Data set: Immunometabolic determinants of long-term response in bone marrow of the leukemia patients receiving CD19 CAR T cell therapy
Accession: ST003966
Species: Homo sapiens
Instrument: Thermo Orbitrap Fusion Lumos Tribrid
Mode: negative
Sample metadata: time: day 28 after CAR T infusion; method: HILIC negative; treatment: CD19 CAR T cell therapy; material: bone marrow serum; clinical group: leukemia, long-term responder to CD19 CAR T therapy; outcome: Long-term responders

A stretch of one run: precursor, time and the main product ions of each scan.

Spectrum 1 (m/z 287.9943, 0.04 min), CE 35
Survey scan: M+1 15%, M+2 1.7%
59.0134	100
143.9514	4
203.9723	2
185.9619	2
227.9725	2
125.9409	1

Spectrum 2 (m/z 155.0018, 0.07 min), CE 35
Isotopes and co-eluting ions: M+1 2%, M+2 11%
59.0134	100
76.9696	1

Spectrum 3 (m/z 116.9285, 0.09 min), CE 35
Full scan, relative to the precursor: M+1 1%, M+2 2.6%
100.9254	100
59.0134	26
73.0292	3
71.0499	2
90.0344	2
86.8645	1
104.1305	1
41.9982	1
79.9549	1

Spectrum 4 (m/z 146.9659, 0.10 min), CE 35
61.9879	100
57.9753	2
41.9981	1

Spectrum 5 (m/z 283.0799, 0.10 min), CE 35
283.0791	100
268.0558	38
80.9648	19
59.0134	17

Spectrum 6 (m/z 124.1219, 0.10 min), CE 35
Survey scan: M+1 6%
124.1213	100
41.9981	34
61.9881	8
94.0295	5
41.0141	5

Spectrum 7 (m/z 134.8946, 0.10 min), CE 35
134.8940	100
99.9253	83
79.9569	15
92.0264	10
93.0341	9
76.9696	8
80.9648	8
65.0143	7
127.9790	5
114.0582	4

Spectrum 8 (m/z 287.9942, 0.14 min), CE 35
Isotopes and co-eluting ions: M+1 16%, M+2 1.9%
59.0134	100
143.9513	3
203.9721	3
227.9722	2

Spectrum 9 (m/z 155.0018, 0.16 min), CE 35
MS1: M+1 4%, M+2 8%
59.0134	100
76.9696	1

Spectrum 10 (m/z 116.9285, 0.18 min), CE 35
100.9254	100
59.0134	27
71.0498	3
73.0291	2
60.9748	2
89.0051	1
99.1331	1

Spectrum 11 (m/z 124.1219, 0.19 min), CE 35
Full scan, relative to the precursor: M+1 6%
124.1213	100
41.9981	29
61.9880	12
66.0346	5
79.9569	5
45.0297	4

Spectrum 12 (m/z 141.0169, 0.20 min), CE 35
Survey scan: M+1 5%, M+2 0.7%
59.0134	100

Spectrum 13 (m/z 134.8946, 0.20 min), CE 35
134.8940	100
99.9253	43
92.0262	12
79.9571	7
65.0141	5
76.9698	5
93.0341	5
41.9981	4
107.0571	3
128.9385	3
47.0361	3
49.0157	3
70.8978	3
51.9834	3
44.0535	3
43.0000	3
41.0438	2

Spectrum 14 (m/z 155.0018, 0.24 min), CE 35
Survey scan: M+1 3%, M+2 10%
59.0134	100
76.9696	1

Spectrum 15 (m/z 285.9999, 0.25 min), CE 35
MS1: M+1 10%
59.0134	100
116.9279	5
100.9331	4
158.9382	3
141.9568	3
99.9253	3
201.9781	3
142.9435	3
183.9680	2
61.9880	2
98.9539	2
225.9785	1
141.9353	1
116.9319	1

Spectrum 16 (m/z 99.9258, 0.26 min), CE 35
59.0134	100
99.9253	1

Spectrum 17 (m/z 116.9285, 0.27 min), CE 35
100.9254	100
59.0134	25
73.0291	2
60.9748	2
71.9027	1

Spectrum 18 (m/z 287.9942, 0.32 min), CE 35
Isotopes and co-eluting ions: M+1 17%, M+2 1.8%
59.0134	100
143.9514	3
203.9722	3
227.9723	2

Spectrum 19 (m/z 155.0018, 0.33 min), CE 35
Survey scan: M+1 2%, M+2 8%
59.0134	100
76.9696	1

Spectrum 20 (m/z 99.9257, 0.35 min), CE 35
59.0134	100

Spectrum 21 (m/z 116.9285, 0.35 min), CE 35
99.9252	100
116.9279	59
59.0134	2

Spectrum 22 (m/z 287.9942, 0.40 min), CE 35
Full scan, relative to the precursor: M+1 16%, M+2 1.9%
59.0134	100
143.9514	3
203.9723	3
227.9723	2

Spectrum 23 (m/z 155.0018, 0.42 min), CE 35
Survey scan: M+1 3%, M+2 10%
59.0134	100
76.9696	1

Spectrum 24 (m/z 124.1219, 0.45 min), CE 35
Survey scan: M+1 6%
124.1212	100
41.9981	30
94.0293	12
66.0346	9
48.9422	4

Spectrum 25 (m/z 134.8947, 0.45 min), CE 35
134.8940	100
99.9253	68
92.0262	16
79.9571	9
80.9647	8
76.9697	6
65.0142	6
124.0166	6
93.0343	5
97.0992	5

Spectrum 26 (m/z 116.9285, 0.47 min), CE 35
100.9254	100
59.0134	22
73.0292	2
60.7869	1
50.7281	1
78.5660	1
67.4092	1

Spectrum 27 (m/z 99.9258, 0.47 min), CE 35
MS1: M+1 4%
59.0134	100
41.9981	1

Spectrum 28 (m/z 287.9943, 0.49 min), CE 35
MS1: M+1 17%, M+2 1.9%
59.0134	100
143.9514	4
203.9722	3
227.9723	2
125.9408	1

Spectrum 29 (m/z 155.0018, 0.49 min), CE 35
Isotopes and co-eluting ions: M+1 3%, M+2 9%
59.0134	100
76.9696	1

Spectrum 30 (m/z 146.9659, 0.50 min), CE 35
61.9879	100
57.9753	2
41.9981	1
59.0135	1
45.9931	1

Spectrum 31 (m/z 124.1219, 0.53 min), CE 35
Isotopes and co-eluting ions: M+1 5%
124.1213	100
41.9981	35
66.0346	10
72.9597	6
107.9605	6
41.0142	4
42.9567	4

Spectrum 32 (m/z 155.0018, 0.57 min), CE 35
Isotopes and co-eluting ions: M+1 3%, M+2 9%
59.0134	100
76.9696	1

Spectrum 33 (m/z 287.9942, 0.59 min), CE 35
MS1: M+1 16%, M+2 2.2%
59.0134	100
60.0168	13
144.9517	2
204.9728	2
228.9737	1

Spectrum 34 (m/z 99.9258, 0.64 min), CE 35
59.0134	100
99.9253	1

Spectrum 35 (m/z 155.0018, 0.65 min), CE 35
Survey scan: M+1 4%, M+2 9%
59.0134	100
76.9696	1

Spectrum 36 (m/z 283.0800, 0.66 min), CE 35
283.0792	100
268.0557	32
59.0135	17
57.0343	9
108.0543	9
79.9570	8

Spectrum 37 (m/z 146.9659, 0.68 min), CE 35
61.9879	100
57.9753	1
89.0240	1

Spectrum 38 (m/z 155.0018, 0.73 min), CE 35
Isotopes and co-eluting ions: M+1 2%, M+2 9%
59.0134	100
76.9696	1

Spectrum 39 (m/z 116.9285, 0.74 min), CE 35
99.9253	100
116.9279	58
59.0134	2

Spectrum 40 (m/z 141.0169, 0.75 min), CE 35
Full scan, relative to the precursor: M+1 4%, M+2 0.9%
59.0134	100
